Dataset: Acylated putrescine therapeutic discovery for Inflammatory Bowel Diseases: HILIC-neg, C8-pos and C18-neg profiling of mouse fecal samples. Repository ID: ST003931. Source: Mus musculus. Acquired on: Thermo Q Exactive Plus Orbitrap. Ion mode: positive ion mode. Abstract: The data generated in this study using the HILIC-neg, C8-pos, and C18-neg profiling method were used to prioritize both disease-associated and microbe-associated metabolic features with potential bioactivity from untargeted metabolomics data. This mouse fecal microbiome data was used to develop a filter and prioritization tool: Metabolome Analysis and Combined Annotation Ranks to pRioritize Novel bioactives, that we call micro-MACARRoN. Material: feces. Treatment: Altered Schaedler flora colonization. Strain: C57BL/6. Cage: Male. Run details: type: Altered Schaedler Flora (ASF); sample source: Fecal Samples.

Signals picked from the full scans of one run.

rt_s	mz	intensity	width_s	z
37	281.186	4.7e5	5	-
37	354.155	4.3e5	5	-
37	251.138	4.0e5	8	-
37	274.092	4.0e5	5	-
37	294.181	3.9e5	8	-
37	494.210	3.9e5	5	-
37	470.187	3.9e5	3	-
37	299.160	3.4e5	9	-
37	304.166	3.4e5	8	-
37	311.197	3.2e5	5	-
37	285.101	2.8e5	4	-
37	396.213	2.4e5	9	-
38	539.323	8.1e5	3	1
38	460.221	7.9e5	3	1
38	312.124	2.6e5	4	-
39	228.084	4.0e5	5	-
39	244.079	1.4e6	5	-
39	252.084	5.7e5	4	-
39	295.127	5.8e5	5	1
39	291.095	3.4e5	3	-
39	320.172	3.3e5	5	-
40	437.127	4.9e5	5	-
40	269.112	5.6e5	6	-
40	286.069	3.0e5	3	-
40	307.126	2.9e5	1	-
40	256.177	8.1e5	5	-
40	248.101	6.0e5	2	-
40	234.085	3.7e5	3	-
40	335.095	3.2e5	5	-
40	268.117	3.2e5	8	-
40	284.197	5.7e5	7	-
40	334.093	3.8e5	9	-
41	249.085	4.8e5	3	-
41	361.172	5.1e5	9	-
41	226.119	2.6e5	6	-
41	271.140	1.2e6	9	-
41	539.324	8.1e5	4	-
41	255.134	6.5e5	10	-
41	243.134	5.3e5	10	-
41	272.125	4.7e5	8	-
41	285.145	4.0e5	5	-
41	298.090	3.5e5	5	-
41	237.160	3.1e5	7	-
41	313.138	3.0e5	9	-
41	346.137	2.9e5	4	-
41	228.123	2.6e5	3	-
41	246.207	1.4e6	3	-
41	322.213	1.1e6	4	1
41	310.176	1.0e6	5	-
41	257.100	1.0e6	5	-
41	294.155	9.5e5	3	-
41	230.103	8.6e5	6	-
41	345.153	8.0e5	3	-
41	326.208	7.9e5	4	-
41	304.151	7.5e5	4	-
41	564.360	6.2e5	3	-
41	320.197	5.8e5	4	-
41	307.165	5.4e5	8	-
41	239.149	4.5e5	4	-
41	285.156	4.1e5	5	-
41	401.204	3.7e5	3	-
41	383.193	3.6e5	3	-
41	237.124	3.5e5	5	-
41	317.113	3.3e5	5	-
41	395.182	3.3e5	4	-
41	429.175	3.0e5	5	-
41	324.145	3.0e5	5	-
41	358.244	3.0e5	3	-
41	378.203	2.8e5	4	-
41	489.256	2.8e5	2	-
41	254.139	2.8e5	8	-
41	249.160	2.7e5	4	-
41	339.192	2.6e5	5	-
41	238.107	2.6e5	9	-
41	290.123	2.3e5	7	-
41	286.176	2.3e5	4	-
41	293.186	2.3e5	3	-
42	278.233	1.3e6	3	-
42	324.192	1.2e6	3	-
42	462.268	1.2e6	3	1
42	521.160	1.1e6	3	1
42	324.156	1.1e6	4	-
42	265.155	1.0e6	5	-
42	377.146	9.3e5	3	-
42	367.151	7.8e5	3	-
42	520.334	7.8e5	3	-
42	269.132	7.6e5	4	-
42	476.307	7.6e5	3	-
42	306.264	7.4e5	3	-
42	388.255	7.3e5	2	-
42	338.208	6.8e5	4	-
42	304.176	6.8e5	5	-
42	362.208	6.8e5	4	-
42	531.311	6.7e5	3	-
42	231.171	6.7e5	3	-
42	432.281	6.6e5	3	-
42	609.252	6.4e5	3	-
42	394.151	6.2e5	4	-
42	276.108	6.2e5	4	-
42	340.187	6.1e5	4	-
42	300.156	6.0e5	3	-
42	358.198	5.9e5	3	-
42	344.228	5.8e5	3	-
42	261.145	5.8e5	3	-
42	323.160	5.5e5	4	-
42	316.151	5.3e5	3	-
42	319.202	5.2e5	3	-
42	294.101	5.2e5	7	-
42	352.223	5.1e5	4	-
42	516.155	5.0e5	3	-
42	353.171	4.7e5	4	-
42	424.219	4.5e5	3	-
42	380.218	4.5e5	4	-
42	397.208	4.4e5	4	-
42	519.282	4.2e5	4	-
42	357.148	4.2e5	3	-
42	364.223	4.2e5	4	-
42	402.271	4.1e5	3	-
42	399.260	4.0e5	4	-
42	300.202	4.0e5	3	-
42	326.161	4.0e5	5	-
42	472.276	4.0e5	4	-
42	510.235	3.9e5	2	-
42	280.166	3.9e5	8	-
42	414.203	3.9e5	4	-
42	491.149	3.8e5	2	-
42	562.222	3.8e5	3	-
42	394.198	3.6e5	3	-
42	652.412	3.5e5	3	-
42	330.166	3.5e5	3	-
42	344.198	3.4e5	3	-
42	328.223	3.4e5	2	-
42	312.155	3.3e5	4	-
42	392.182	3.3e5	3	-
42	369.178	3.3e5	3	-
42	264.171	3.3e5	3	-
42	378.166	3.2e5	3	-
42	267.113	3.2e5	2	-
42	446.296	3.2e5	2	-
42	348.176	3.1e5	3	-
42	409.245	3.1e5	3	-
42	273.145	3.1e5	9	-
42	377.171	3.1e5	4	-
42	513.273	3.1e5	3	-
42	560.329	3.0e5	2	-
42	335.172	3.0e5	3	-
42	342.155	2.9e5	3	-
42	384.177	2.8e5	3	-
42	434.228	2.8e5	4	-
42	437.239	2.8e5	2	-
42	327.155	2.7e5	5	-
42	348.202	2.7e5	4	-
42	242.150	2.7e5	4	-
42	391.185	2.7e5	5	-
42	467.250	2.7e5	2	-
42	275.124	2.7e5	2	-
42	267.170	2.6e5	4	-
42	606.370	2.6e5	3	-
42	222.113	2.5e5	2	-
42	283.129	2.5e5	5	-
42	306.134	2.5e5	3	-
42	354.213	2.5e5	4	-
42	383.181	2.5e5	3	-
42	379.187	2.5e5	2	-
42	251.150	2.5e5	2	-
42	329.171	2.4e5	3	-
42	551.324	2.4e5	2	-
42	521.276	2.4e5	3	-
42	315.155	2.4e5	4	-
42	359.164	1.3e6	3	1
42	303.134	1.2e6	3	1
42	319.127	1.2e6	5	-
42	556.298	1.1e6	3	1
42	281.150	1.1e6	9	-
42	286.140	1.1e6	3	-
42	448.206	1.1e6	5	-
42	727.352	1.0e6	2	1
42	292.248	9.4e5	3	-
42	279.134	8.9e5	4	-
42	518.262	7.9e5	4	1
42	452.193	7.8e5	3	-
42	260.222	7.7e5	3	-
42	321.218	7.5e5	3	-
42	454.265	7.3e5	4	-
42	326.171	7.1e5	3	-
42	225.124	7.0e5	10	-
42	375.191	6.9e5	4	1
42	357.179	6.9e5	3	-
42	335.160	6.8e5	4	-
42	318.166	6.7e5	3	-
42	348.155	6.6e5	4	-
42	368.218	6.3e5	8	-
42	503.266	5.8e5	3	2
42	281.113	5.7e5	3	-
42	261.134	5.4e5	3	-
42	596.292	5.3e5	3	-
42	336.192	5.3e5	8	-
42	263.139	5.2e5	4	-
42	542.318	5.1e5	2	-
42	454.233	5.1e5	3	-
